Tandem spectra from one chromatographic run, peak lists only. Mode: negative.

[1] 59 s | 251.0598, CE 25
102.0032,2; 103.9185,3; 136.8934,3; 145.0725,2;
168.0275,3; 194.0946,2; 228.1177,2; 251.0597,100

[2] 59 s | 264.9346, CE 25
96.9587,100; 112.9844,31

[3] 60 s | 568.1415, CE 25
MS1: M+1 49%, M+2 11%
99.9245,100; 116.9268,5; 124.8729,4; 168.9605,6;
181.2263,5; 276.7522,5; 355.9345,5; 496.1439,6;
498.1352,81

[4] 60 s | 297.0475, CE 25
113.1276,5; 149.0091,7; 153.1188,5; 235.1694,9;
264.9847,6; 281.0163,13; 297.0472,100

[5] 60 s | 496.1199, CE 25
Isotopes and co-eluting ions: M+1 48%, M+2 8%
99.9239,5; 115.9194,5; 116.9269,5; 496.1199,100

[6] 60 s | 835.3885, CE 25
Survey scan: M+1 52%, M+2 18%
85.0277,1; 88.8819,1; 89.9777,1; 97.0279,1;
113.9922,1; 133.0646,2; 208.8472,1; 439.1959,7;
507.2221,1; 608.7557,1; 701.3279,1; 835.3884,100

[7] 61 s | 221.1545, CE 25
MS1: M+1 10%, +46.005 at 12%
154.0612,1; 221.1543,100

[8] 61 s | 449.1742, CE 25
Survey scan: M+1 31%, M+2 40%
87.1068,48; 112.9841,100; 147.9912,48; 225.9468,60;
335.0141,63

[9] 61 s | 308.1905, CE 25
97.4800,5; 202.3694,4; 308.1906,100

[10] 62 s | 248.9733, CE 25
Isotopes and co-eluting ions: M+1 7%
112.9845,3; 248.9732,100

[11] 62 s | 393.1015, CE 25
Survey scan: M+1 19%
99.9245,23; 115.9195,4; 116.9276,21; 127.9563,4;
136.1042,3; 157.1268,3; 171.9460,47; 172.9550,4;
320.0712,10; 372.3737,3; 375.0902,8; 393.1016,100

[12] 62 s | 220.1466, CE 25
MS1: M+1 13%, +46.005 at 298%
150.8628,1; 193.0511,1; 197.8553,1; 220.1466,100

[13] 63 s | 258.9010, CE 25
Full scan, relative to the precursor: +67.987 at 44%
99.9245,22; 200.8584,100

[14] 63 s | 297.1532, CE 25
92.9634,3; 130.1310,4; 173.1024,4; 297.1530,100

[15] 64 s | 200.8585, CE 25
99.9245,19; 115.9194,1; 116.9270,1; 139.1119,1;
157.0867,1; 183.1016,1; 200.8587,100

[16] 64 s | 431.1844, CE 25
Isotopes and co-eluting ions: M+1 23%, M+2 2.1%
126.9553,21; 183.9302,24; 213.8598,20; 355.1689,51;
385.1795,79; 431.1815,100

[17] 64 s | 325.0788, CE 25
177.0401,3; 178.8657,2; 293.0162,3; 309.0472,9;
325.0786,100

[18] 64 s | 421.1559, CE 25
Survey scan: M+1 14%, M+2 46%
80.9631,100; 158.9743,41; 185.7782,37; 241.9653,40

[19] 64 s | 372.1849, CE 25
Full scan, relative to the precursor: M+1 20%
89.8749,8; 100.9324,38; 114.1182,7; 115.9195,100;
116.9270,19; 149.0094,9; 223.0286,16; 224.0284,18;
236.0149,16; 304.0078,8; 312.1626,8; 372.1856,14

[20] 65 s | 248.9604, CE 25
112.9845,100

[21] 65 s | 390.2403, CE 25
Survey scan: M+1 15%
125.9467,3; 229.1502,3; 345.9916,4; 390.2403,100

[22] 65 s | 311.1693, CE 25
108.9166,2; 115.9193,6; 158.9749,9; 174.9560,7;
293.2132,2; 311.1690,100

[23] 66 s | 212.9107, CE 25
78.1004,5; 118.9230,81; 145.0607,34; 169.1224,8;
169.1593,4; 212.9105,100

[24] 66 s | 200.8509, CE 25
99.9245,100; 115.9195,3; 139.1120,4; 183.1023,3

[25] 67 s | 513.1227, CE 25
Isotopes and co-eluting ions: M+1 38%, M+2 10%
100.0462,4; 100.9322,28; 115.9195,100; 116.9269,22;
282.9773,5; 461.9685,5; 498.1836,4; 513.1246,9

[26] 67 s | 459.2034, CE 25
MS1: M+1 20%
76.9401,85; 116.0533,100; 229.7889,92; 234.2033,88

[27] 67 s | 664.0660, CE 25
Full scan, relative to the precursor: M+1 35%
97.4790,15; 114.4555,6; 203.6798,6; 225.7345,7;
302.5459,6; 462.2641,6; 562.9171,8; 664.0646,100

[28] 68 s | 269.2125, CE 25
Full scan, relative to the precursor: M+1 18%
80.9017,8; 95.1002,10; 108.0803,9; 200.8816,14;
269.2119,100

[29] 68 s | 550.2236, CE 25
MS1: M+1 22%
252.2628,100; 252.2917,98; 350.0591,99; 465.2746,97;
525.9901,86

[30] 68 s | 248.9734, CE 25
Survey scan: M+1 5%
248.9193,1; 248.9731,100; 249.0266,1

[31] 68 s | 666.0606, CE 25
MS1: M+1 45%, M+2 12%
166.5142,2; 620.0721,1; 666.0602,100

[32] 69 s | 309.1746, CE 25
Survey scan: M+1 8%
95.1266,5; 121.0619,6; 201.2415,6; 309.1741,100

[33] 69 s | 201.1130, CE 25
99.9244,100; 100.9246,5; 115.9193,3; 139.1122,5;
201.1126,12

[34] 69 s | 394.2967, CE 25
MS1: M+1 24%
97.4794,100; 100.4030,55; 127.2082,67; 148.4099,54;
251.3992,54; 356.5562,65

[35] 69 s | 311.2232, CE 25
144.9734,30; 174.9556,100; 311.2251,95

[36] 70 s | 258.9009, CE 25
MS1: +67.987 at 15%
99.9244,19; 200.8584,100

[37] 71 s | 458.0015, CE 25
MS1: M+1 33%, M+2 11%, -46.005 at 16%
81.9786,15; 215.2483,13; 234.2289,14; 339.0280,14;
341.0326,13; 369.0133,84; 399.9930,33; 413.0039,100;
457.9985,25

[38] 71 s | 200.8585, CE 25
99.9244,20; 115.9193,1; 139.1117,1; 200.8587,100

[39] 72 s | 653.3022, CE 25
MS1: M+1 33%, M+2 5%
78.9571,6; 285.1254,10; 402.3461,3; 466.0381,4;
653.3013,100

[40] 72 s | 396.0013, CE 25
173.9442,56; 196.8493,28; 380.9787,56; 396.0010,100

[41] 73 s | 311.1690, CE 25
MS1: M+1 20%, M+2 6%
147.9657,4; 149.0963,6; 158.9748,5; 174.9554,12;
311.1698,100

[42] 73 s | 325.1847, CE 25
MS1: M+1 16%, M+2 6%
92.0116,1; 113.9249,2; 117.1578,1; 199.8510,2;
325.1843,100

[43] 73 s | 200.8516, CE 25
99.9244,100; 139.1123,4

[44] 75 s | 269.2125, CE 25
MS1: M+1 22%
200.8801,12; 269.2120,100

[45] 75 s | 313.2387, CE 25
75.0070,40; 91.0201,39; 96.9440,18; 100.9319,43;
115.9195,100; 144.9221,59; 313.2402,82

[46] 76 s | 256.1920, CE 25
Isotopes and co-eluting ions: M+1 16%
97.9295,13; 116.9268,19; 122.0769,13; 157.0829,12;
198.8636,100; 219.8450,32; 256.1928,85

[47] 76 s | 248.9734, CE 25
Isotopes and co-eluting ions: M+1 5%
248.9192,1; 248.9731,100; 249.0265,1

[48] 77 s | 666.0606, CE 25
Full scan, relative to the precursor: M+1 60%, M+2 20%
234.4554,7; 385.4725,7; 666.0614,100

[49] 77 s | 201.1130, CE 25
99.9244,100; 100.9247,6; 115.9193,2; 139.1122,4;
201.1128,11

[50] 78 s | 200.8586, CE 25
99.9244,20; 139.1123,1; 200.8587,100

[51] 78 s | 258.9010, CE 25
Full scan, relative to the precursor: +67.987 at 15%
99.9245,18; 200.8584,100

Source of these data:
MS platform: Thermo Q Exactive Orbitrap
Study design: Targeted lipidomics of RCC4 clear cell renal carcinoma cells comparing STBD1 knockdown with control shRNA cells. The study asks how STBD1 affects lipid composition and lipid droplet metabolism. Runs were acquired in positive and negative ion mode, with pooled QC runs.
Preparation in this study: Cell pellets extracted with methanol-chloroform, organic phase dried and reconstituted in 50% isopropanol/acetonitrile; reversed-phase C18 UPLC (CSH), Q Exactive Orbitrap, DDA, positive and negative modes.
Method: negative ion mode
Run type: pooled QC
Sample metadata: sample source: Renal cancer cells (RCC4) Factor Value[Ion
Study: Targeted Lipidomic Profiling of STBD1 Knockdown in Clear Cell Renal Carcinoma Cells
